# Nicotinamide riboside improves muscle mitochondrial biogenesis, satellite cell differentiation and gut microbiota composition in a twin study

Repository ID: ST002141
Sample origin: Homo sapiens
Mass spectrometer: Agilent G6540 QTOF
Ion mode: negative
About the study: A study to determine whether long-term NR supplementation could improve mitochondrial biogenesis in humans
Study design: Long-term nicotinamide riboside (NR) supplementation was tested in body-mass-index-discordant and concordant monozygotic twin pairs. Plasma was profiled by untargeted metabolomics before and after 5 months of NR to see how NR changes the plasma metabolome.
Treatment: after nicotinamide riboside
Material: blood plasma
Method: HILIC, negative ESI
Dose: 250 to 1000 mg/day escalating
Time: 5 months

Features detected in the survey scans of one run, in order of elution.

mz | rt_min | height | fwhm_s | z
627.000 | 3.87 | 8.1e2 | 13 | -
256.994 | 3.87 | 7.7e2 | 2 | -
619.006 | 3.88 | 1.0e3 | 23 | -
811.016 | 3.88 | 8.4e2 | 6 | -
494.994 | 3.88 | 8.3e2 | 3 | -
763.001 | 3.88 | 8.2e2 | 37 | -
759.001 | 3.88 | 7.8e2 | 21 | -
651.007 | 3.88 | 7.6e2 | 7 | -
356.996 | 3.89 | 1.2e3 | 38 | -
584.998 | 3.89 | 8.9e2 | 35 | -
228.991 | 3.89 | 8.7e2 | 22 | -
747.007 | 3.89 | 8.0e2 | 6 | -
694.997 | 3.89 | 7.9e2 | 6 | -
418.995 | 3.90 | 1.2e3 | 30 | -
322.994 | 3.90 | 1.1e3 | 29 | -
342.989 | 3.90 | 9.1e2 | 13 | -
479.003 | 3.90 | 8.9e2 | 5 | -
716.997 | 3.90 | 8.5e2 | 7 | -
398.996 | 3.90 | 8.2e2 | 13 | -
474.994 | 3.91 | 1.2e3 | 12 | -
448.992 | 3.91 | 1.0e3 | 4 | -
592.991 | 3.91 | 1.0e3 | 4 | -
576.996 | 3.91 | 9.5e2 | 24 | -
426.993 | 3.91 | 8.6e2 | 4 | -
250.994 | 3.91 | 8.5e2 | 19 | -
318.990 | 3.92 | 1.1e3 | 16 | -
386.992 | 3.92 | 1.1e3 | 9 | -
406.996 | 3.92 | 9.4e2 | 10 | -
458.989 | 3.92 | 9.1e2 | 6 | -
625.000 | 3.92 | 8.8e2 | 30 | -
404.998 | 3.92 | 8.7e2 | 12 | -
252.992 | 3.92 | 8.0e2 | 15 | -
473.003 | 3.93 | 1.1e3 | 6 | -
528.999 | 3.93 | 9.1e2 | 23 | -
354.989 | 3.93 | 8.6e2 | 9 | -
564.995 | 3.93 | 8.5e2 | 8 | -
348.993 | 3.93 | 8.2e2 | 9 | -
394.987 | 3.94 | 1.0e3 | 21 | -
614.999 | 3.94 | 1.0e3 | 33 | -
666.996 | 3.94 | 1.0e3 | 21 | -
535.001 | 3.94 | 8.9e2 | 7 | -
678.998 | 3.94 | 8.5e2 | 18 | -
362.992 | 3.94 | 8.2e2 | 9 | -
549.003 | 3.94 | 8.1e2 | 9 | -
258.998 | 3.94 | 8.0e2 | 13 | -
130.992 | 3.95 | 1.1e3 | 40 | -
300.994 | 3.95 | 1.1e3 | 48 | -
292.990 | 3.95 | 9.8e2 | 4 | -
524.994 | 3.95 | 9.5e2 | 42 | -
551.001 | 3.95 | 8.8e2 | 10 | -
943.008 | 3.95 | 8.6e2 | 23 | -
510.997 | 3.95 | 8.1e2 | 6 | -
484.995 | 3.96 | 1.1e3 | 37 | -
226.995 | 3.96 | 1.0e3 | 39 | -
422.996 | 3.96 | 1.0e3 | 9 | -
338.996 | 3.96 | 9.5e2 | 6 | -
606.998 | 3.96 | 9.4e2 | 7 | -
681.002 | 3.96 | 9.4e2 | 12 | -
612.998 | 3.96 | 8.8e2 | 12 | -
657.003 | 3.96 | 8.7e2 | 54 | -
598.999 | 3.96 | 8.3e2 | 26 | -
366.993 | 3.96 | 7.9e2 | 7 | -
336.990 | 3.97 | 1.0e3 | 7 | -
659.006 | 3.97 | 9.3e2 | 13 | -
697.003 | 3.97 | 8.3e2 | 15 | -
462.999 | 3.98 | 9.7e2 | 17 | -
646.999 | 3.98 | 9.1e2 | 29 | -
280.984 | 3.98 | 9.1e2 | 9 | -
352.994 | 3.98 | 8.6e2 | 7 | -
637.001 | 3.98 | 8.6e2 | 20 | -
947.009 | 3.98 | 8.5e2 | 8 | -
683.003 | 3.99 | 1.1e3 | 23 | -
420.997 | 3.99 | 1.0e3 | 23 | -
226.992 | 3.99 | 9.8e2 | 5 | -
583.000 | 3.99 | 9.2e2 | 13 | -
466.995 | 3.99 | 9.2e2 | 18 | -
119.036 | 3.99 | 8.9e2 | 15 | -
354.997 | 3.99 | 8.8e2 | 6 | -
434.996 | 3.99 | 8.7e2 | 12 | -
611.001 | 3.99 | 8.0e2 | 4 | -
554.999 | 4.00 | 1.1e3 | 67 | -
476.991 | 4.00 | 1.1e3 | 15 | -
552.998 | 4.00 | 9.3e2 | 7 | -
763.004 | 4.00 | 8.1e2 | 23 | -
643.005 | 4.00 | 7.7e2 | 12 | -
530.998 | 4.01 | 1.2e3 | 59 | -
357.000 | 4.01 | 1.1e3 | 4 | -
703.007 | 4.01 | 7.9e2 | 9 | -
863.006 | 4.01 | 7.6e2 | 10 | -
372.993 | 4.02 | 1.0e3 | 6 | -
621.001 | 4.02 | 9.4e2 | 20 | -
650.999 | 4.02 | 8.7e2 | 13 | -
436.997 | 4.02 | 8.4e2 | 14 | -
256.987 | 4.02 | 8.1e2 | 17 | -
517.000 | 4.03 | 1.0e3 | 10 | -
546.998 | 4.03 | 1.0e3 | 46 | -
504.999 | 4.03 | 9.8e2 | 42 | -
558.997 | 4.03 | 9.5e2 | 15 | -
472.994 | 4.03 | 9.3e2 | 7 | -
533.000 | 4.03 | 9.3e2 | 25 | -
